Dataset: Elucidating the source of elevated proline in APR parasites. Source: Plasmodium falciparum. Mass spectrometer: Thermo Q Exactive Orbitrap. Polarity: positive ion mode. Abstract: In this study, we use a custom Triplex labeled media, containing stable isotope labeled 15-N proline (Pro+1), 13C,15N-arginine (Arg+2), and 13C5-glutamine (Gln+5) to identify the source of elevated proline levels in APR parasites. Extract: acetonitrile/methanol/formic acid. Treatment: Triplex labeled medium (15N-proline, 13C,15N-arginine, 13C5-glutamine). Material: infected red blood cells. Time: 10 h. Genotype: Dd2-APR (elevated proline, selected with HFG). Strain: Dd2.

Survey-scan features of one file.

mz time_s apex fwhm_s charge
236.080 622 3.2e5 5 1
351.207 622 4.2e5 5 1
220.106 622 1.0e6 5 -
77.038 623 3.4e5 67 -
118.065 624 1.1e6 9 -
146.165 624 6.0e5 5 -
278.208 626 6.1e5 6 1
250.178 626 2.5e5 37 -
156.077 627 1.8e5 6 -
248.197 629 6.0e5 4 -
296.067 629 2.4e5 3 1
234.182 629 5.5e5 2 1
284.172 629 3.3e5 3 1
308.219 629 2.6e5 2 1
162.160 630 2.8e5 2 -
247.213 630 1.1e6 3 1
104.107 630 1.0e6 7 -
218.187 630 2.3e5 4 1
146.213 631 6.1e5 1 -
84.081 631 2.7e5 1 -
195.123 631 1.8e5 136 -
146.146 631 1.0e6 2 -
233.198 631 2.0e5 4 -
146.159 632 1.4e6 2 -
118.065 632 1.1e6 7 -
129.133 632 2.3e5 4 -
84.081 633 7.3e5 2 -
129.154 633 3.4e5 2 -
129.102 633 3.3e5 1 -
226.217 633 1.8e5 95 -
148.166 634 4.4e5 6 -
73.084 634 3.8e5 5 -
203.224 634 2.7e5 7 -
84.081 634 1.2e6 2 -
230.118 634 8.2e5 8 -
145.310 634 7.2e5 5 -
147.028 634 7.2e5 5 -
248.091 634 4.4e5 5 -
246.090 634 2.0e5 6 -
145.312 635 6.5e5 4 -
147.026 635 6.5e5 5 -
298.106 635 3.5e5 7 -
250.086 635 2.0e5 2 -
176.129 635 5.2e5 7 -
75.092 636 1.3e6 7 -
169.151 636 3.3e5 6 -
112.114 637 5.0e5 1 -
77.038 637 4.1e5 4 -
129.125 638 2.2e5 2 -
112.114 639 3.9e5 4 -
129.178 639 3.4e5 1 -
146.183 640 1.0e6 1 -
347.229 640 8.6e5 5 1
203.187 640 4.7e5 5 -
260.209 640 4.0e5 4 -
126.128 640 3.5e5 4 -
77.038 640 3.4e5 1 -
143.155 640 2.8e5 5 -
129.155 641 2.7e5 1 -
131.118 641 1.9e5 6 -
146.161 641 7.7e5 3 -
146.119 642 1.3e6 1 -
146.148 642 1.2e6 3 -
146.186 642 7.2e5 1 -
202.192 642 2.7e5 5 -
146.212 642 1.2e6 1 -
146.146 642 1.0e6 1 -
84.081 642 4.4e5 2 -
77.038 642 3.8e5 2 -
129.144 642 1.8e5 7 -
113.116 643 5.0e5 2 -
77.038 644 3.5e5 1 1
118.065 644 1.2e6 3 -
129.124 644 1.8e5 3 -
125.986 644 1.1e6 53 -
112.114 644 2.1e5 1 -
146.120 644 1.0e6 1 -
146.185 644 9.0e5 3 1
129.178 644 2.1e5 4 -
113.116 645 5.4e5 9 -
146.210 645 9.1e5 3 -
146.146 645 8.7e5 1 -
129.122 645 1.9e5 1 -
77.038 645 3.8e5 3 -
146.119 645 9.7e5 1 -
118.065 646 1.1e6 2 -
146.159 647 5.7e5 7 -
146.147 647 7.7e5 1 -
118.065 648 1.1e6 2 -
146.213 648 6.9e5 2 -
146.146 648 6.5e5 2 -
146.186 648 2.8e5 1 -
146.144 649 2.3e5 1 -
146.118 649 7.4e5 2 -
77.038 649 3.7e5 3 -
146.147 650 7.3e5 1 -
146.212 650 7.0e5 2 1
118.065 651 1.1e6 3 -
146.118 651 6.4e5 1 -
118.066 651 1.1e6 2 -
146.186 651 5.5e5 1 1
146.120 652 6.9e5 2 -
141.959 652 1.9e5 13 -
146.184 652 7.0e5 1 1
146.212 652 6.6e5 1 1
146.146 653 6.0e5 2 -
146.119 653 6.1e5 3 -
123.594 653 2.6e5 4 -
146.211 654 5.7e5 3 -
77.038 654 3.5e5 5 -
146.149 655 1.8e5 1 -
113.116 656 2.9e5 4 -
146.185 656 5.6e5 8 -
146.145 656 3.7e5 1 -
118.065 657 1.1e6 6 -
146.147 657 4.7e5 3 -
146.160 657 4.7e5 6 -
146.121 657 4.6e5 3 -
146.212 657 5.3e5 4 -
77.038 658 3.2e5 1 -
146.182 658 2.3e5 2 -
77.038 658 3.3e5 2 -
146.120 659 4.4e5 1 -
113.116 659 2.5e5 5 -
146.145 659 3.1e5 1 -
146.119 660 4.7e5 1 -
146.213 660 3.8e5 2 -
130.142 661 8.3e5 2 -
146.211 661 5.0e5 2 -
146.160 661 3.5e5 7 -
75.092 661 2.3e5 15 -
245.234 662 4.1e5 5 1
146.146 662 3.8e5 3 -
146.120 662 3.9e5 1 -
123.055 663 1.0e6 1 -
77.038 663 3.6e5 6 -
243.646 664 3.7e5 6 -
123.056 664 1.0e6 9 -
146.212 664 4.4e5 1 -
146.185 664 4.0e5 2 -
146.160 664 3.3e5 3 -
484.278 665 7.1e5 6 1
124.087 665 4.5e5 18 -
146.160 665 3.4e5 3 -
146.119 665 4.1e5 2 -
195.123 665 2.0e5 58 -
84.081 665 1.9e5 8 -
146.212 666 4.1e5 2 -
118.065 666 1.1e6 5 -
146.147 667 3.2e5 3 -
146.184 667 3.3e5 2 -
146.160 667 2.5e5 11 -
298.188 667 7.0e5 5 1
77.038 668 3.6e5 7 -
146.146 668 3.5e5 2 -
146.148 668 3.1e5 3 -
146.186 668 2.4e5 1 -
164.930 669 5.0e5 41 -
146.146 669 3.1e5 1 -
146.213 669 3.5e5 1 -
101.079 670 6.4e5 1 -
118.065 670 1.1e6 2 -
142.948 670 4.4e5 30 -
146.119 670 3.6e5 1 -
146.159 670 2.9e5 5 -
125.986 671 1.0e6 15 -
129.102 671 4.9e5 6 -
72.081 671 6.3e5 2 -
146.212 671 3.7e5 3 -
146.147 671 3.1e5 1 -
146.185 671 3.0e5 1 -
146.146 672 2.8e5 1 -
146.119 674 3.2e5 1 -
72.081 674 5.4e5 2 -
146.120 674 2.6e5 1 -
146.145 675 2.4e5 1 -
118.065 675 1.1e6 4 -
146.183 675 2.4e5 2 -
77.038 676 3.9e5 5 -
146.147 676 2.8e5 1 -
146.120 676 2.8e5 1 -
146.212 676 2.7e5 1 -
146.146 677 2.4e5 3 -
84.081 677 2.4e5 2 -
123.056 677 8.6e5 10 -
146.186 677 2.1e5 1 -
132.102 677 2.0e5 187 -
142.948 678 4.2e5 8 -
72.081 678 4.8e5 3 -
190.157 678 2.3e5 5 1
211.142 678 2.1e5 4 1
146.212 678 2.7e5 1 -
84.081 678 2.6e5 6 -
118.065 680 1.1e6 5 -
72.081 680 4.8e5 2 -
146.119 681 2.9e5 1 -
146.160 681 2.1e5 8 -
189.091 681 1.8e5 2 -
214.647 681 4.6e5 6 2
146.147 681 2.5e5 1 -
72.081 682 4.8e5 2 -
146.146 682 1.8e5 1 -
146.119 682 2.2e5 2 -
146.172 683 2.0e5 4 -
118.086 683 2.0e5 171 -
146.185 683 2.0e5 5 -
125.987 683 9.1e5 3 -
184.007 684 2.9e5 1 -
422.129 684 1.8e5 9 2
112.112 685 1.0e6 2 -
184.065 685 5.1e5 2 -
146.212 685 2.0e5 2 -
239.106 686 3.8e5 10 -
184.007 686 7.8e5 1 -
125.000 686 3.1e5 2 -
104.107 686 6.8e5 2 -
146.119 686 2.0e5 2 -
86.096 686 2.1e5 3 -
123.055 687 7.9e5 26 -
72.081 687 3.5e5 4 -
184.101 687 7.7e5 3 -
184.065 687 7.4e5 3 -
184.061 687 2.5e5 9 -
184.007 688 1.0e6 1 -
184.046 688 9.3e5 2 -
262.051 688 4.0e5 24 -
228.038 688 6.0e5 30 -
124.087 688 4.2e5 29 -
326.015 688 3.2e5 41 -
212.053 688 2.3e5 2 -
104.107 689 1.1e6 3 -
184.048 689 8.3e5 3 -
249.164 689 2.1e5 4 -
184.090 689 2.1e5 4 -
319.571 689 1.9e5 12 -
308.580 689 1.8e5 16 -
184.046 689 9.3e5 1 -
184.098 689 7.5e5 2 -
77.038 689 3.9e5 5 -
104.107 690 1.1e6 1 -
86.096 690 2.7e5 4 -
184.081 690 7.2e5 16 -
509.081 690 2.9e5 20 -
98.984 690 2.3e5 5 -
411.104 690 2.9e5 20 -
146.982 691 8.5e5 23 -
72.081 691 3.4e5 4 -
184.007 691 1.2e6 1 -
550.206 691 1.0e6 11 -
207.059 691 6.2e5 23 1
185.071 691 6.0e5 19 -
125.000 691 5.8e5 13 -
185.293 691 2.7e5 10 -
184.046 691 1.1e6 1 1
572.188 691 8.7e5 13 -
184.065 692 1.0e6 11 -
184.058 692 2.0e5 4 -
184.087 692 2.8e5 15 -
86.096 692 2.5e5 2 -
222.030 692 7.3e5 28 -
405.096 692 3.6e5 17 -
203.047 692 2.5e5 19 -
118.065 692 1.1e6 13 -
229.155 693 2.5e5 5 -
294.580 693 2.4e5 13 -
503.320 693 6.7e5 5 -
686.386 693 3.1e5 4 1
104.107 693 1.3e6 2 -
77.038 693 3.8e5 3 -
511.098 693 3.6e5 5 1
182.866 693 2.7e5 8 -
98.984 693 2.7e5 5 -
551.210 693 2.1e5 9 -
118.065 694 1.0e6 1 -
147.613 694 2.2e5 3 -
286.037 695 2.3e5 24 -
427.107 695 3.2e5 13 -
182.868 695 2.4e5 11 -
185.291 695 2.3e5 6 -
112.112 695 8.9e5 5 -
184.085 696 4.3e5 18 -
184.137 696 9.4e5 2 -
86.096 696 2.8e5 8 -
184.007 696 1.2e6 1 1
118.065 696 1.1e6 2 -
184.082 696 1.0e6 18 -
268.026 696 2.6e5 27 -
184.010 697 9.2e5 3 -
184.098 697 6.1e5 3 -
367.234 697 4.5e5 5 1
77.038 697 4.2e5 3 -
184.048 697 9.1e5 2 -
98.984 697 2.2e5 4 -
184.007 698 1.0e6 1 -
184.137 698 7.4e5 1 -
305.571 698 2.3e5 16 -
118.065 698 1.0e6 2 -
184.066 698 8.5e5 11 -
72.081 698 3.1e5 3 -
184.010 699 8.7e5 1 -
184.139 699 1.0e6 3 -
184.103 699 6.7e5 1 -
184.008 700 9.8e5 3 -
184.046 700 7.9e5 1 -
184.048 700 8.1e5 1 -
72.081 701 3.1e5 6 -
86.096 701 2.3e5 5 -
118.065 701 9.5e5 1 -
184.046 701 8.0e5 1 -
449.089 701 2.2e5 18 1
77.038 702 4.0e5 3 -
184.140 702 8.7e5 5 -
112.112 703 9.3e5 3 -
261.088 703 2.6e5 21 -
184.137 703 7.2e5 1 -
184.048 704 7.2e5 1 -
184.102 704 6.2e5 3 -
353.219 704 2.2e5 5 1
112.112 705 8.7e5 3 -
184.066 705 5.5e5 6 -
184.010 705 6.4e5 1 -
118.065 706 1.1e6 3 -
184.101 706 5.3e5 3 -
343.707 706 2.5e5 5 2
184.007 707 6.0e5 1 -
184.046 707 4.9e5 1 -
112.112 707 8.8e5 2 -
184.140 707 6.0e5 2 -
72.081 707 2.9e5 4 -
184.046 708 4.8e5 2 -
184.138 708 4.8e5 1 -
184.007 708 5.4e5 2 -
118.065 709 1.1e6 5 -
112.112 710 8.4e5 2 -
184.007 710 4.6e5 1 -
184.065 711 3.3e5 10 -
217.239 711 4.9e5 30 -
184.138 711 4.7e5 1 -
184.065 712 3.8e5 3 -
495.102 712 1.8e5 7 -
344.066 712 2.1e5 5 -
123.055 713 6.5e5 15 1
184.140 713 3.9e5 3 -
473.121 713 9.9e5 6 1
184.046 714 2.9e5 1 -
184.048 714 2.8e5 2 -
184.082 714 2.6e5 9 -
184.102 714 2.4e5 2 -
184.141 715 2.5e5 1 -
130.142 716 2.2e5 39 -
204.227 716 3.4e5 58 -
112.112 717 7.8e5 5 -
184.139 718 2.5e5 2 -
118.066 718 9.8e5 1 -
118.065 719 1.1e6 10 -
72.081 719 2.1e5 1 -
184.008 719 2.3e5 2 -
72.081 719 2.5e5 3 -
184.048 720 2.0e5 4 -
184.140 721 2.1e5 3 -
72.081 722 2.1e5 1 -
72.081 723 1.9e5 1 -
112.112 726 6.9e5 5 -
72.081 727 2.3e5 43 -
118.065 728 1.1e6 6 -
142.948 729 2.7e5 16 -
118.065 732 1.2e6 1 -
112.112 737 5.9e5 3 -
112.112 737 4.9e5 1 -
118.065 740 1.1e6 8 -
142.948 740 3.1e5 80 -
118.065 741 1.2e6 2 -
112.112 742 4.2e5 1 -
112.112 742 5.9e5 4 -
112.112 745 4.2e5 1 -
123.055 750 5.3e5 10 -
118.065 750 1.1e6 6 -
112.112 750 4.9e5 4 -
164.930 751 3.5e5 115 -
118.065 754 1.1e6 4 -
112.112 755 4.8e5 7 -
123.055 756 4.8e5 26 -
118.065 757 1.0e6 2 -
118.065 761 1.1e6 7 -
760.647 762 1.9e5 7 -
760.425 762 2.4e5 4 -
760.536 762 2.2e5 5 -
112.112 767 3.5e5 2 -
112.112 769 4.3e5 3 -
112.112 773 3.7e5 7 -
118.065 783 1.1e6 2 -
143.997 783 4.1e5 62 -
280.188 784 3.4e5 8 -
123.055 784 4.8e5 16 -
279.687 785 9.6e5 9 -
118.065 786 1.1e6 5 -
77.038 789 4.3e5 76 -
144.982 791 2.2e5 7 -
112.112 791 2.9e5 1 -
118.065 792 1.1e6 5 -
